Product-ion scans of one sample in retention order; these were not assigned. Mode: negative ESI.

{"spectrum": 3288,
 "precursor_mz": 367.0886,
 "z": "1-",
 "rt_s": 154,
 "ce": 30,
 "msms": [[76.871,5],[100.042,5],[168.053,5],[181.221,4],[274.044,4],[351.059,14],[367.089,100]]}

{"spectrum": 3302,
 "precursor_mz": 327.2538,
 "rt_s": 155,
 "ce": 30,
 "msms": [[59.014,40],[63.888,22],[226.237,18],[269.103,19],[280.771,20],[302.263,19],[309.245,21],[327.257,100]]}

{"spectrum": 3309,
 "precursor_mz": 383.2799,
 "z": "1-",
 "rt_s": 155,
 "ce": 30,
 "msms": [[96.304,29],[141.426,36],[186.721,36],[277.591,35],[300.286,35],[335.823,34],[383.281,100]]}

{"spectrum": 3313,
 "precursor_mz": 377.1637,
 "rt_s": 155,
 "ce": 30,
 "msms": [[59.014,47],[65.962,26],[124.956,29],[359.155,100]]}

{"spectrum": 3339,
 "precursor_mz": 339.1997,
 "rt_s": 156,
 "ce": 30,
 "msms": [[72.788,10],[74.197,11],[118.433,11],[126.547,12],[180.752,11],[209.738,12],[339.204,100]]}

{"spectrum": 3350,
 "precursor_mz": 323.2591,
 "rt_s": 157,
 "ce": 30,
 "msms": [[50.764,21],[82.934,21],[222.797,26],[323.261,100]]}

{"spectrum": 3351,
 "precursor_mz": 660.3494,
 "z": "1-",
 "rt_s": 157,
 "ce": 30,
 "msms": [[84.376,47],[141.017,100],[173.397,54],[215.797,52]]}

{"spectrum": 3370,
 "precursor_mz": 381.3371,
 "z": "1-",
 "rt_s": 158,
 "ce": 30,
 "msms": [[55.053,14],[59.014,17],[217.003,36],[381.342,100]]}

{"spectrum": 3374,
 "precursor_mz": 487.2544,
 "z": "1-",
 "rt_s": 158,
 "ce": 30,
 "msms": [[54.690,36],[59.014,100],[59.339,43],[65.147,36],[72.807,39],[95.460,37],[324.656,48]]}

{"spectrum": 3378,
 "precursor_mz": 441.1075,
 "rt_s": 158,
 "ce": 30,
 "msms": [[87.009,34],[268.066,35],[324.224,32],[339.228,34],[364.950,30],[396.299,100],[397.303,39],[425.078,89]]}

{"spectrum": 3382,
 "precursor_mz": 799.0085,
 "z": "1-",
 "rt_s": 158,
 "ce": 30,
 "msms": [[156.026,96],[199.077,87],[218.985,95],[267.224,84],[486.715,100]]}

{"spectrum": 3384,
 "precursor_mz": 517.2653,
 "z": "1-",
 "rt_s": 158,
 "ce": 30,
 "msms": [[59.014,100],[80.030,54],[80.059,48],[148.068,52],[190.077,52],[441.301,55]]}

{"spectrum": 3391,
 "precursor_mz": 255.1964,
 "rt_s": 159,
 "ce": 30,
 "msms": [[255.124,1],[255.162,2],[255.197,16],[255.232,100],[255.262,1],[255.269,2]]}

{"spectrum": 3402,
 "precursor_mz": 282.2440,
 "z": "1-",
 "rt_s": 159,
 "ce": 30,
 "msms": [[60.198,40],[71.501,40],[93.245,42],[118.366,49],[180.970,46],[280.228,100]]}

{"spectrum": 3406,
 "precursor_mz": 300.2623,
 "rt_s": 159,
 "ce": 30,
 "msms": [[59.014,14],[60.828,7],[61.964,7],[121.814,6],[300.263,100]]}

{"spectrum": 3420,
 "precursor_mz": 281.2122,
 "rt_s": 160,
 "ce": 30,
 "msms": [[66.143,28],[86.341,31],[167.068,30],[281.215,100]]}

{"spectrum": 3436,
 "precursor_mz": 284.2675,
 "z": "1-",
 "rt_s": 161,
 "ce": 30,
 "msms": [[59.014,17],[75.951,9],[102.899,10],[284.267,100]]}

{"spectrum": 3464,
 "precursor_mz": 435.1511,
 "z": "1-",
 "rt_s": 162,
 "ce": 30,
 "msms": [[51.273,3],[51.780,4],[59.014,8],[100.386,3],[311.544,3],[419.123,4],[435.152,100]]}

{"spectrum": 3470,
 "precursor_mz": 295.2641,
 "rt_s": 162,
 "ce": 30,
 "msms": [[62.932,14],[128.841,13],[141.171,13],[295.260,100]]}

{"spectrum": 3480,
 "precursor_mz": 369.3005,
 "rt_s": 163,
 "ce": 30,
 "msms": [[59.014,100],[60.863,48],[89.367,49],[100.749,49],[108.332,52],[118.095,46],[133.638,52],[137.406,46],[139.650,55],[343.619,52]]}

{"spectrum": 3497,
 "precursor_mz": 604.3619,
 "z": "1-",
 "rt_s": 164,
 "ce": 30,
 "msms": [[67.931,5],[132.865,5],[132.947,5],[140.829,5],[211.877,5],[305.249,100],[306.254,5],[456.726,5],[530.326,15]]}

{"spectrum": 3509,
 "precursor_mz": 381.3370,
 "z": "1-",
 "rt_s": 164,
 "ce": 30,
 "msms": [[138.111,13],[164.028,11],[217.004,30],[299.259,34],[308.252,14],[381.342,100]]}

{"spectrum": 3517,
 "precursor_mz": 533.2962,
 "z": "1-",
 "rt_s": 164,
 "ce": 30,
 "msms": [[59.014,73],[70.032,66],[96.127,58],[100.934,90],[113.061,100]]}

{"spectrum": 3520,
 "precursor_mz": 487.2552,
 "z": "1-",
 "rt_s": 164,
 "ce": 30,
 "msms": [[59.014,50],[63.962,33],[71.879,21],[112.986,18],[177.096,100],[404.995,19],[471.806,19]]}

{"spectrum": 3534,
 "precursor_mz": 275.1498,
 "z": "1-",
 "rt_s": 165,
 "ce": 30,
 "msms": [[59.014,100],[99.045,40],[100.924,39],[143.071,51],[181.056,40],[249.244,40],[266.153,45],[275.147,99]]}

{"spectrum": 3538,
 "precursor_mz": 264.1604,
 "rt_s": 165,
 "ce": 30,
 "msms": [[59.622,12],[79.163,12],[93.397,13],[108.018,12],[109.206,14],[177.236,11],[203.026,11],[228.711,14],[264.161,100]]}

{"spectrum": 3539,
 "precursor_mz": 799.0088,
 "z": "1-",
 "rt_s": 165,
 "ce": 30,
 "msms": [[97.065,66],[218.986,100],[224.060,75],[323.230,71],[747.515,84]]}

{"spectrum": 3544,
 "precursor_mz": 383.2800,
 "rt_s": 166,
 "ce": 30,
 "msms": [[59.014,100],[97.025,37],[315.828,44],[339.229,49],[383.276,93]]}

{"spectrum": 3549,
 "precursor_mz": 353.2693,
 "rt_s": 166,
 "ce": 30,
 "msms": [[59.014,44],[87.008,47],[100.924,46],[146.117,40],[353.267,100]]}

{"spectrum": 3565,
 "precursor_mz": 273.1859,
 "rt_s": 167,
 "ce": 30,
 "msms": [[59.014,72],[87.009,44],[213.077,100]]}

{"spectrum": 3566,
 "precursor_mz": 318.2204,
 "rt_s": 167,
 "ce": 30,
 "msms": [[59.014,100],[73.642,21],[79.332,23],[87.009,25]]}

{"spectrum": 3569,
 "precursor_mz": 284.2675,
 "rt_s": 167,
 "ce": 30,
 "msms": [[51.972,9],[59.014,10],[64.003,11],[128.005,9],[234.796,11],[284.268,100]]}

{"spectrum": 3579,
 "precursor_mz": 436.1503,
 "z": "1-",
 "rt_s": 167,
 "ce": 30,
 "msms": [[59.014,5],[61.988,4],[119.073,4],[126.000,4],[346.302,4],[436.154,100]]}

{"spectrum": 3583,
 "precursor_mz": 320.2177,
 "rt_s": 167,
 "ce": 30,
 "msms": [[59.014,100],[111.790,66],[249.348,72],[308.153,76]]}

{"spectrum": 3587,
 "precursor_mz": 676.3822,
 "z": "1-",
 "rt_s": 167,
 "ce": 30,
 "msms": [[115.040,100],[249.034,84],[279.236,90],[462.309,92],[512.962,90],[526.569,85]]}

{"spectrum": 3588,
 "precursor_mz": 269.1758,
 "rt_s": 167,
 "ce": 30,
 "msms": [[72.993,42],[269.176,100]]}

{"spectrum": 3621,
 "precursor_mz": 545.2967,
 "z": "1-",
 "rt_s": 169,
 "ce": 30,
 "msms": [[61.989,10],[82.985,8],[114.977,9],[267.233,100],[464.279,26]]}

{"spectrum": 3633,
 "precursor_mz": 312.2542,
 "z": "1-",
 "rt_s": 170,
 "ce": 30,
 "msms": [[59.014,75],[70.030,100],[148.928,38],[223.207,71],[312.258,99]]}

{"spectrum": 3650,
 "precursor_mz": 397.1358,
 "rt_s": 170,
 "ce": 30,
 "msms": [[73.050,11],[111.871,12],[203.048,13],[225.007,100]]}

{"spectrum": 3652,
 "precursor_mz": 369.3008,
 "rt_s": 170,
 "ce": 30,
 "msms": [[71.069,16],[142.053,16],[155.449,16],[369.305,100]]}

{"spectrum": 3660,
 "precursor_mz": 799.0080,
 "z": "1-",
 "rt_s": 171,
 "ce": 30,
 "msms": [[113.062,13],[218.986,100]]}

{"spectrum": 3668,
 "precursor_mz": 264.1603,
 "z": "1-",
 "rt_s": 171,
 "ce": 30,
 "msms": [[106.876,5],[157.029,5],[159.860,6],[217.087,5],[264.161,100]]}

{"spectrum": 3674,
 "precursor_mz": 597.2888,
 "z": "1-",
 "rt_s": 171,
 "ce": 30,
 "msms": [[107.981,76],[129.918,70],[178.207,75],[422.170,100]]}

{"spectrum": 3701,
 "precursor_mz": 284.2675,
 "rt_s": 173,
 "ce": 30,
 "msms": [[50.911,10],[52.960,10],[252.802,11],[260.193,11],[284.267,100]]}

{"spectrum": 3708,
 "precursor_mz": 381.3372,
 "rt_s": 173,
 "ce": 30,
 "msms": [[59.014,100],[217.003,20],[249.052,16],[299.260,39]]}

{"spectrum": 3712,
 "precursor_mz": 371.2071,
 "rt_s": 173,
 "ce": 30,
 "msms": [[50.926,26],[59.014,100],[87.009,55],[337.274,40],[371.213,61]]}

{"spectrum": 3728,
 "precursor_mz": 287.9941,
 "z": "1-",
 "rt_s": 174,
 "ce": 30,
 "msms": [[59.014,100],[87.009,7],[203.974,12],[227.973,18]]}

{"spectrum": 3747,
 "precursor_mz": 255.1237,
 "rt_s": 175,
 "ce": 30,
 "msms": [[173.045,73],[255.125,100]]}

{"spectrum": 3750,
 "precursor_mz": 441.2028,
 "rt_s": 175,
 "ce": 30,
 "msms": [[59.014,4],[82.070,3],[289.337,3],[291.883,3],[344.215,3],[357.016,6],[396.300,9],[397.301,11],[425.077,23],[441.203,100]]}

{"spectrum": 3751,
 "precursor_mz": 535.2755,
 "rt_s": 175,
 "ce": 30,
 "msms": [[59.014,65],[159.172,49],[281.249,100],[408.791,47]]}

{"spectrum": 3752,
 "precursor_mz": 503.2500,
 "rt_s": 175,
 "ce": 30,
 "msms": [[59.014,66],[87.009,30],[95.928,26],[305.250,32],[306.253,100],[472.734,39],[480.564,26]]}

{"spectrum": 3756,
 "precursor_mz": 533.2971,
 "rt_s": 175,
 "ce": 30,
 "msms": [[59.014,100],[77.003,90],[87.008,93],[405.029,87],[449.765,77]]}

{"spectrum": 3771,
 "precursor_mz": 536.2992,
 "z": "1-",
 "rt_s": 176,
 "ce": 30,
 "msms": [[61.988,20],[74.934,10],[256.317,11],[281.248,100],[295.355,11],[361.113,10]]}

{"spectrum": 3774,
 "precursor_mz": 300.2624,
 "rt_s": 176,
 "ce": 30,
 "msms": [[59.014,8],[133.150,6],[217.072,100],[285.135,53],[300.263,44]]}

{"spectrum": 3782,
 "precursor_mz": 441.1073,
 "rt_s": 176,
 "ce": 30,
 "msms": [[59.014,33],[357.017,21],[368.178,17],[383.217,14],[396.299,100],[397.304,17],[425.079,47]]}

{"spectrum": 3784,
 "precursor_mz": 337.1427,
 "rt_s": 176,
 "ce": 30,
 "msms": [[55.972,76],[65.329,100],[97.104,73]]}

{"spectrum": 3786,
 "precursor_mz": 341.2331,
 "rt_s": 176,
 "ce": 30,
 "msms": [[59.014,64],[323.261,63],[341.230,100]]}

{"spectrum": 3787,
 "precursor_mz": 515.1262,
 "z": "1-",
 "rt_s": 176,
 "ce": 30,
 "msms": [[58.901,34],[59.014,58],[61.988,72],[213.150,100],[213.186,37],[225.008,64],[293.072,88],[414.088,37],[441.371,90]]}

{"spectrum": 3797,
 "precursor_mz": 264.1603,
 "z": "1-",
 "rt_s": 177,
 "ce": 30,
 "msms": [[55.862,4],[59.973,5],[104.967,6],[197.601,4],[264.161,100]]}

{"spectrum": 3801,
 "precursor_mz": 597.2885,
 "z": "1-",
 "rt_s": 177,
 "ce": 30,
 "msms": [[68.671,96],[89.546,95],[145.050,94],[157.430,99],[219.481,100]]}

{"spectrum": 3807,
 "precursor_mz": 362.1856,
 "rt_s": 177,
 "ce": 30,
 "msms": [[59.014,53],[60.017,3],[301.166,13],[302.168,100],[303.166,3]]}

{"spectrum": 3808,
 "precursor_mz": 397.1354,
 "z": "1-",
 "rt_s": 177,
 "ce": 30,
 "msms": [[59.014,17],[77.361,15],[80.317,12],[163.522,14],[225.008,100],[355.535,13]]}

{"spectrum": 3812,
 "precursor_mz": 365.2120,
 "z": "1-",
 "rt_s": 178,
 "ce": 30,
 "msms": [[89.641,7],[297.426,7],[331.507,7],[346.435,7],[365.212,100]]}

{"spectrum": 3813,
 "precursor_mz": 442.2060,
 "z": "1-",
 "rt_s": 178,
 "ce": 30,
 "msms": [[55.057,7],[61.988,7],[84.079,7],[442.208,100]]}

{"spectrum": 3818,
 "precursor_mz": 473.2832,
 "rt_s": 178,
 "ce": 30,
 "msms": [[59.014,4],[87.009,2],[127.076,2],[157.899,1],[171.103,4],[216.982,1],[473.283,100]]}

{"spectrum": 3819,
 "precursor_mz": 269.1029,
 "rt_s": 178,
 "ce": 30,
 "msms": [[225.222,100]]}

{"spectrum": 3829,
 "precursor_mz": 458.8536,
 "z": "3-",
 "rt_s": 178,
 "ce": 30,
 "msms": [[286.973,100],[368.591,77],[408.264,74],[544.332,80],[1307.990,87]]}

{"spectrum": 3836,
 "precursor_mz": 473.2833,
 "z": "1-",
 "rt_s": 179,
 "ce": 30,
 "msms": [[125.893,100],[157.050,86],[234.772,82],[285.098,96],[354.682,85]]}

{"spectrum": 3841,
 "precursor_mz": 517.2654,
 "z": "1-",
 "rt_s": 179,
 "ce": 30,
 "msms": [[59.014,100],[60.769,51],[83.126,52],[215.093,85],[330.372,51],[393.571,54]]}

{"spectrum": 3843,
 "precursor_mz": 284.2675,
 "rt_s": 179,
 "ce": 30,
 "msms": [[59.014,15],[61.928,10],[245.246,10],[284.268,100]]}

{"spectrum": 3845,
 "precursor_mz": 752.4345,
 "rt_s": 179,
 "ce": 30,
 "msms": [[153.056,64],[158.976,67],[171.066,52],[200.201,54],[210.157,56],[224.069,65],[245.276,55],[281.248,100],[397.679,58],[416.209,58],[487.443,56],[563.306,48],[678.407,81]]}

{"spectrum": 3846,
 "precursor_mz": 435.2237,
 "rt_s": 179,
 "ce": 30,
 "msms": [[59.014,100]]}

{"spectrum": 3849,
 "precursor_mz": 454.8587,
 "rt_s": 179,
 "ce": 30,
 "msms": [[54.892,10],[59.014,52],[61.989,16],[65.962,10],[78.919,100],[415.470,10]]}

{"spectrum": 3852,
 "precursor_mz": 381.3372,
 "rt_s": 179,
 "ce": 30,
 "msms": [[59.014,82],[217.004,25],[343.221,9],[381.340,100]]}

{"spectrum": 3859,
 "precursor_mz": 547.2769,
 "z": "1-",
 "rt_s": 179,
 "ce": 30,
 "msms": [[226.849,100],[268.237,97]]}

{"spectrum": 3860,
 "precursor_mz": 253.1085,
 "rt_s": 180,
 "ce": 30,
 "msms": [[115.837,26],[154.939,26],[209.156,100]]}

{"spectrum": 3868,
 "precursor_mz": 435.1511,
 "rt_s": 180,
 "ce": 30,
 "msms": [[54.980,3],[59.014,100],[104.003,3],[166.951,3],[317.076,2],[435.151,46]]}

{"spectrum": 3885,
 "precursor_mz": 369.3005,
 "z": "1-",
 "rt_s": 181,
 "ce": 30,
 "msms": [[59.014,22],[73.979,14],[189.832,15],[351.291,19],[369.304,100]]}

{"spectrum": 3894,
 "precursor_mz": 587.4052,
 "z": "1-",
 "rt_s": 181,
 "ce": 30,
 "msms": [[63.964,5],[140.865,5],[288.293,100],[289.297,6],[501.223,7],[513.366,21]]}

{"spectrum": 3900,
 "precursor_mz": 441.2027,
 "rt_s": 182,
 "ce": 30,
 "msms": [[59.014,2],[100.945,1],[205.252,1],[384.133,2],[396.299,3],[397.303,4],[433.456,1],[441.204,100]]}

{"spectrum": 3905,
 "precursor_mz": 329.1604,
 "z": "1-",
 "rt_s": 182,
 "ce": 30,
 "msms": [[59.014,100],[87.009,55],[143.071,30],[329.163,86]]}

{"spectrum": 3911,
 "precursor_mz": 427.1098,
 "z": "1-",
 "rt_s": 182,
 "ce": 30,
 "msms": [[59.014,100],[166.559,12],[199.432,10],[367.090,85]]}

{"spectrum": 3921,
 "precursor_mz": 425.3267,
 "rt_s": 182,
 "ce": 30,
 "msms": [[150.989,63],[154.171,24],[365.163,47],[407.306,24],[425.328,100]]}

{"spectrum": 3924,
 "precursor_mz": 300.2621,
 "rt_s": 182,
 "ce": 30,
 "msms": [[59.014,39],[115.026,19],[122.982,19],[152.855,20],[161.042,21],[217.074,26],[274.946,22],[291.782,20],[300.263,100]]}

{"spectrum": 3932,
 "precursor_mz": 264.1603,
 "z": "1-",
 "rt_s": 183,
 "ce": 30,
 "msms": [[53.322,5],[84.836,5],[99.381,5],[150.818,5],[165.529,5],[183.516,5],[204.678,5],[264.161,100]]}

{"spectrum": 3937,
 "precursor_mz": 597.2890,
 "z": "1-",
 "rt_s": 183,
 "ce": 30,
 "msms": [[145.963,97],[153.838,84],[154.070,83],[159.979,100],[238.733,99],[370.370,99]]}

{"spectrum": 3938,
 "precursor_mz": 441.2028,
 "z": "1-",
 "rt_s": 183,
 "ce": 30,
 "msms": [[59.014,100],[61.988,80],[207.859,77],[342.043,71]]}

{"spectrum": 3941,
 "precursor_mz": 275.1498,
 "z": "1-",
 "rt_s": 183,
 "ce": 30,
 "msms": [[59.014,100],[99.045,45],[232.754,32],[275.152,92]]}

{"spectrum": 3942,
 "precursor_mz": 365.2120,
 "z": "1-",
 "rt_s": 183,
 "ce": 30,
 "msms": [[65.706,3],[113.317,3],[150.989,16],[201.569,3],[365.212,100]]}

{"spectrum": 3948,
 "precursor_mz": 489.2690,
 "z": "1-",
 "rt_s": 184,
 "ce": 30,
 "msms": [[59.014,100],[61.988,36],[97.066,30],[113.061,39],[121.029,34],[166.174,29],[212.820,27],[265.253,29],[283.111,49],[489.266,36]]}

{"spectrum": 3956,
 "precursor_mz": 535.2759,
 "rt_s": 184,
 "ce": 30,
 "msms": [[57.035,100],[72.089,100],[113.061,90],[145.050,100],[162.983,85],[198.175,95]]}

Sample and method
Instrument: Thermo Orbitrap ID-X Tribrid
Method: negative mode lipidomics, C18
Run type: pooled QC
Run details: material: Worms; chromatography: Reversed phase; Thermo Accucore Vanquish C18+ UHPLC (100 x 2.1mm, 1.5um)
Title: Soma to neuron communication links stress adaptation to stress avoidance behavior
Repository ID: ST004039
